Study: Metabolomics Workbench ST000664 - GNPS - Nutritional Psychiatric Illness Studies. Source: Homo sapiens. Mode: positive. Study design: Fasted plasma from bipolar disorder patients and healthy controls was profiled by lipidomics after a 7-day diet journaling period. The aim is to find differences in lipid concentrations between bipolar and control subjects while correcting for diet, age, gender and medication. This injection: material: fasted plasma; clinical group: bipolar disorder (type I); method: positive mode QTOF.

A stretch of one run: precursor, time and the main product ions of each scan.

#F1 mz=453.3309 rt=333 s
high (>30%) at m/z 453.334.
mid (10-30%) at m/z 187.036 259.066.
low (<10%) at m/z 435.379 217.019 59.062 435.248 321.174.

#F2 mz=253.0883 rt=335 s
high (>30%) at m/z 195.037 116.969 59.063.
mid (10-30%) at m/z 253.092.
low (<10%) at m/z 134.980 114.954.

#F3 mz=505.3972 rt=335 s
high (>30%) at m/z 59.063.
mid (10-30%) at m/z 195.044.
low (<10%) at m/z 311.193 447.388 488.306.

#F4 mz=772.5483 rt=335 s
high (>30%) at m/z 772.546.
mid (10-30%) at m/z 184.074 712.537.
low (<10%) at m/z 712.579 653.477 496.335 711.554 711.524 529.476 578.441 770.032 770.141 713.470 86.094.

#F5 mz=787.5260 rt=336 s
high (>30%) at m/z 787.530.
mid (10-30%) at m/z 184.072.
low (<10%) at m/z 646.503 729.574 444.234 668.427 728.447 593.464 503.271 444.209 757.508 729.517 185.077 601.520 728.490 310.317 602.510 185.098.

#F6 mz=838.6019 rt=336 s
high (>30%) at m/z 780.548.
mid (10-30%) at m/z 838.605 184.073.

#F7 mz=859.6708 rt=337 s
high (>30%) at m/z 413.264 184.076 777.525 799.531 801.640.
mid (10-30%) at m/z 777.564 469.368 718.445 752.503 594.459 841.627 814.052 799.580.
low (<10%) at m/z 665.516 411.056 217.017 711.563 801.613.

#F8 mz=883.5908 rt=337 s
high (>30%) at m/z 469.365 437.357 689.558.
low (<10%) at m/z 184.073.

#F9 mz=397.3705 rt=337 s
high (>30%) at m/z 397.369.
mid (10-30%) at m/z 343.202.
low (<10%) at m/z 379.290 149.029 57.078 344.203 185.094 337.076 256.962 315.003 277.032 277.014 71.083 150.031 380.212 354.984 295.040 267.176.

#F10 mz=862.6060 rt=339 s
high (>30%) at m/z 804.549.
mid (10-30%) at m/z 862.596 184.074.
low (<10%) at m/z 585.523.

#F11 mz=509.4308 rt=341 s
high (>30%) at m/z 509.433 451.363 59.062.
mid (10-30%) at m/z 315.179 491.466 448.995 474.367 195.032 451.386 262.252 448.968.
low (<10%) at m/z 348.868 116.968 343.018 293.203 223.062 450.973 191.107.

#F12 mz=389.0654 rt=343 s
high (>30%) at m/z 195.036.
mid (10-30%) at m/z 116.968 371.054.
low (<10%) at m/z 389.063 134.978.

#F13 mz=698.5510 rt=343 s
high (>30%) at m/z 680.539 698.545 262.252 518.487.
mid (10-30%) at m/z 681.461 681.491 500.492.
low (<10%) at m/z 536.519 264.270 518.539 250.254 518.514 119.085 500.462 280.261 502.523 680.592 536.501.

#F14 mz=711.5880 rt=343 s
high (>30%) at m/z 711.587 694.568 427.302 652.459 528.471 694.538 315.177.
mid (10-30%) at m/z 652.491 59.063 694.457 528.447 429.376 570.450.
low (<10%) at m/z 165.091 528.520 430.361 233.187 676.455.

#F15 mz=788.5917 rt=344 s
high (>30%) at m/z 730.536.
mid (10-30%) at m/z 788.595 184.072.

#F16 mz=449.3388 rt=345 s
high (>30%) at m/z 59.063 449.342 195.031.
mid (10-30%) at m/z 254.086 116.966 253.081 197.051 372.055 195.045 313.275 368.333 196.060 431.007.
low (<10%) at m/z 150.023 134.974 315.280 263.216 197.038.

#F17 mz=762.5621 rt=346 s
high (>30%) at m/z 762.554.
mid (10-30%) at m/z 621.489 184.073 704.573.
low (<10%) at m/z 573.486 704.519 703.492 579.503 703.589 703.534 185.079 745.543 760.107 579.482.

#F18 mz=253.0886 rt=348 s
high (>30%) at m/z 195.036 116.968 59.063.
mid (10-30%) at m/z 253.089.
low (<10%) at m/z 134.979.

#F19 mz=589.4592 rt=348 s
high (>30%) at m/z 589.459 572.430.
mid (10-30%) at m/z 429.373 395.071 59.062.
low (<10%) at m/z 201.044 447.381 165.092 88.077 526.410 526.431 447.402 429.410 554.391 554.435 529.080 529.359.

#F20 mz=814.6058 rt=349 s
high (>30%) at m/z 756.551.
mid (10-30%) at m/z 814.602 184.073.

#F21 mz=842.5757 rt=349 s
high (>30%) at m/z 842.573 784.580.
low (<10%) at m/z 184.074 565.520 783.429 825.558 783.539 565.496 839.851 59.063 783.591 783.479 435.191 605.097 582.564 830.584.

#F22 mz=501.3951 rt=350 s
high (>30%) at m/z 483.387 341.301.
mid (10-30%) at m/z 117.038.
low (<10%) at m/z 199.118 466.402 354.978 483.418.

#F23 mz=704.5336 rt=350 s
high (>30%) at m/z 184.074 185.076.
low (<10%) at m/z 686.566 125.000 702.322.

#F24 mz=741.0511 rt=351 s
high (>30%) at m/z 725.553 703.573 184.072 666.486.
mid (10-30%) at m/z 542.502 682.459 719.471.
low (<10%) at m/z 542.473 595.487 722.570 595.467 741.054 520.509 726.580 704.571.

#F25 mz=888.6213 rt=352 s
high (>30%) at m/z 830.568.
mid (10-30%) at m/z 888.619 184.073.
low (<10%) at m/z 628.539.

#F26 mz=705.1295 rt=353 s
high (>30%) at m/z 184.074.
mid (10-30%) at m/z 185.077.
low (<10%) at m/z 186.078 125.000.

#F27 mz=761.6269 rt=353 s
high (>30%) at m/z 703.573 184.074.
mid (10-30%) at m/z 761.623.

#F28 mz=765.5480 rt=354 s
high (>30%) at m/z 765.552 707.583 184.073 757.561.
mid (10-30%) at m/z 706.587 725.574 624.535 707.616 185.078 756.548.
low (<10%) at m/z 756.571 727.550 726.555 734.545 186.079 703.580 756.526 725.517.

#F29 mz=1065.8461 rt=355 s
high (>30%) at m/z 703.575 725.553 1065.845.
mid (10-30%) at m/z 184.073 666.483.
low (<10%) at m/z 704.560 726.552 542.493.

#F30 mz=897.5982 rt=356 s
high (>30%) at m/z 703.573.
mid (10-30%) at m/z 184.074 897.600.

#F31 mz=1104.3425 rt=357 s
high (>30%) at m/z 703.571 725.550 726.557 725.576.
mid (10-30%) at m/z 780.515 802.536 184.074 704.590 666.482 778.514.
low (<10%) at m/z 807.587 542.484 727.551 780.597 703.533 706.613 704.547 743.469.

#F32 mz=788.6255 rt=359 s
high (>30%) at m/z 788.619.
mid (10-30%) at m/z 603.530 184.073 647.498.
low (<10%) at m/z 730.539 782.571 728.516 502.327 599.495 361.277 770.623.

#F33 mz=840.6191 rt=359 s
high (>30%) at m/z 782.564.
mid (10-30%) at m/z 840.618 184.074.

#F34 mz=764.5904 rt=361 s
high (>30%) at m/z 706.536.
mid (10-30%) at m/z 184.073 623.500.

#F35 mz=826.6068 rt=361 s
high (>30%) at m/z 768.549.
mid (10-30%) at m/z 184.074.
low (<10%) at m/z 782.572.

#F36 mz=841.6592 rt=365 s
high (>30%) at m/z 783.571.
mid (10-30%) at m/z 184.073.
low (<10%) at m/z 782.567.

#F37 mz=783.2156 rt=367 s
high (>30%) at m/z 184.073.
mid (10-30%) at m/z 185.076.
low (<10%) at m/z 781.060 124.999.

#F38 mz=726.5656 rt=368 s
high (>30%) at m/z 726.558.
mid (10-30%) at m/z 667.482 543.489.
low (<10%) at m/z 666.475 709.570 585.473 543.517 585.508 542.524 542.496 299.260 467.354 667.453 199.992 184.074 353.267 86.097.

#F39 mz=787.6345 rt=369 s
high (>30%) at m/z 729.587 184.074.
mid (10-30%) at m/z 727.556.
low (<10%) at m/z 727.586 668.501 728.467.

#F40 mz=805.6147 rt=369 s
high (>30%) at m/z 184.073 746.478 622.485.
mid (10-30%) at m/z 782.565.
low (<10%) at m/z 621.480 146.983 745.490 600.526 745.462 802.984 787.611.

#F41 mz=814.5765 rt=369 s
high (>30%) at m/z 756.550 806.567 629.546.
mid (10-30%) at m/z 184.074 673.518.
low (<10%) at m/z 628.536 755.482 806.641 627.535 550.329.

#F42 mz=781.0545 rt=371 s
high (>30%) at m/z 184.074 781.046 732.549 754.528 681.467 755.541.
mid (10-30%) at m/z 682.469 733.560 100.114 119.086 733.538 645.472 769.468.
low (<10%) at m/z 646.494 185.076 778.067 548.391 125.000.

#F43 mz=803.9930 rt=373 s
high (>30%) at m/z 783.569 782.566 184.074 784.569.
mid (10-30%) at m/z 621.482 745.476.
low (<10%) at m/z 185.077.

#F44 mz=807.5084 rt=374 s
high (>30%) at m/z 184.074 185.076.
mid (10-30%) at m/z 804.978.
low (<10%) at m/z 125.001.

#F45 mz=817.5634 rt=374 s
high (>30%) at m/z 759.570.
mid (10-30%) at m/z 184.074.
low (<10%) at m/z 758.568.

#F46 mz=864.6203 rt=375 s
high (>30%) at m/z 806.567.
mid (10-30%) at m/z 864.615 184.074.

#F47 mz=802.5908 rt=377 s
high (>30%) at m/z 802.590.
mid (10-30%) at m/z 184.073 782.566.
low (<10%) at m/z 758.566 125.000 478.323 496.347 599.511 526.323 313.275 184.095 796.518 782.599 782.613 617.544 185.076 624.508.

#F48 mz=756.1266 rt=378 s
high (>30%) at m/z 184.074.
low (<10%) at m/z 185.073 754.507 125.000.

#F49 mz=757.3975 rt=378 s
high (>30%) at m/z 184.072.
mid (10-30%) at m/z 185.076.
low (<10%) at m/z 186.082.

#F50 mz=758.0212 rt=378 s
high (>30%) at m/z 184.073.
mid (10-30%) at m/z 756.137 125.000.
low (<10%) at m/z 496.338 185.068 184.963 184.850 185.169 86.098 575.499 502.327 184.865.

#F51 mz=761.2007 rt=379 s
high (>30%) at m/z 184.074 185.077.
mid (10-30%) at m/z 186.078.
low (<10%) at m/z 125.000 759.143.

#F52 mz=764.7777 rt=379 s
high (>30%) at m/z 623.500 579.532.

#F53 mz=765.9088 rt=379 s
high (>30%) at m/z 624.505 580.537.
low (<10%) at m/z 623.500 579.533 625.514 184.073.

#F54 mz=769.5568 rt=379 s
high (>30%) at m/z 758.568 580.535.
mid (10-30%) at m/z 184.073 721.477 759.565 760.573 597.484 579.531 761.569.
low (<10%) at m/z 752.553 762.577.

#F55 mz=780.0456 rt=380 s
high (>30%) at m/z 759.568 758.564 184.073 760.566.
mid (10-30%) at m/z 721.475 597.484.
low (<10%) at m/z 185.076 575.507.

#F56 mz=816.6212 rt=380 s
high (>30%) at m/z 758.566.
mid (10-30%) at m/z 184.073 816.617.

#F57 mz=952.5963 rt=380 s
high (>30%) at m/z 758.567.
mid (10-30%) at m/z 952.593 184.073.

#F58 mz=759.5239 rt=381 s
high (>30%) at m/z 184.073 185.075.
mid (10-30%) at m/z 757.138 125.000.
low (<10%) at m/z 184.963 497.341 184.851 86.098 496.338 576.503 184.865.

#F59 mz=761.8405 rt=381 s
high (>30%) at m/z 184.074 185.077 186.078.
low (<10%) at m/z 759.132 187.080 125.000.

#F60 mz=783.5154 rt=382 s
high (>30%) at m/z 184.074 185.076.
mid (10-30%) at m/z 781.056.
low (<10%) at m/z 125.000.

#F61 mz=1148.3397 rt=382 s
high (>30%) at m/z 780.546 758.564.
mid (10-30%) at m/z 1148.331 781.560.
low (<10%) at m/z 759.574 184.074 721.475 597.484.

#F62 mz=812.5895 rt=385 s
high (>30%) at m/z 812.592 627.533.
mid (10-30%) at m/z 184.074.
low (<10%) at m/z 185.077 186.079 341.305 808.575 187.081.

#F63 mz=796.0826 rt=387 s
high (>30%) at m/z 784.578 785.583 184.074.
mid (10-30%) at m/z 796.071 747.492 790.578 623.497 624.501.
low (<10%) at m/z 748.491 579.532 580.531 601.520 606.554 786.593 185.078 737.438 760.583.

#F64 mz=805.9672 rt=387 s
high (>30%) at m/z 785.586 184.074 784.581 747.571.
mid (10-30%) at m/z 747.494 623.501 786.587.
low (<10%) at m/z 601.516 185.075.

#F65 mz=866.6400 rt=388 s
high (>30%) at m/z 808.583.
mid (10-30%) at m/z 866.633 184.074.

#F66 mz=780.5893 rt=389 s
high (>30%) at m/z 758.567 759.570 184.074 721.474 597.484.
low (<10%) at m/z 575.502 760.574 185.076 146.982.

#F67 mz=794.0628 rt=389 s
high (>30%) at m/z 785.586 784.583 786.589.
mid (10-30%) at m/z 184.074.

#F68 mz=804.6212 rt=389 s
high (>30%) at m/z 746.561 784.581 184.073.
mid (10-30%) at m/z 745.477 621.479 605.548.
low (<10%) at m/z 528.343 478.324 479.323 783.574 785.589 529.351 782.573.

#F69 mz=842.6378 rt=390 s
high (>30%) at m/z 784.581.
mid (10-30%) at m/z 842.633 184.074.

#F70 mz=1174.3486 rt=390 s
high (>30%) at m/z 784.574 806.567.
mid (10-30%) at m/z 780.547 758.564 1174.344 746.569 785.586.
low (<10%) at m/z 184.072 772.578 781.549 807.574 747.484.

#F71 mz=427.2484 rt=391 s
high (>30%) at m/z 427.253.
mid (10-30%) at m/z 179.001 247.061 164.985.
low (<10%) at m/z 194.996 261.082 329.134 180.983 165.090 219.027 263.057 247.087 197.008 162.968 263.092.

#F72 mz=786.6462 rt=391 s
high (>30%) at m/z 184.074 185.076 186.078.
mid (10-30%) at m/z 784.067.
low (<10%) at m/z 125.000 86.098.

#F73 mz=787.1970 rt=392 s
high (>30%) at m/z 184.074 185.077.
mid (10-30%) at m/z 186.078.
low (<10%) at m/z 784.580 772.579 125.000.

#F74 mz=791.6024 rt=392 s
high (>30%) at m/z 606.552 184.073.
mid (10-30%) at m/z 650.522 605.546.
low (<10%) at m/z 185.075 784.576 758.580 733.622 782.552 733.593.
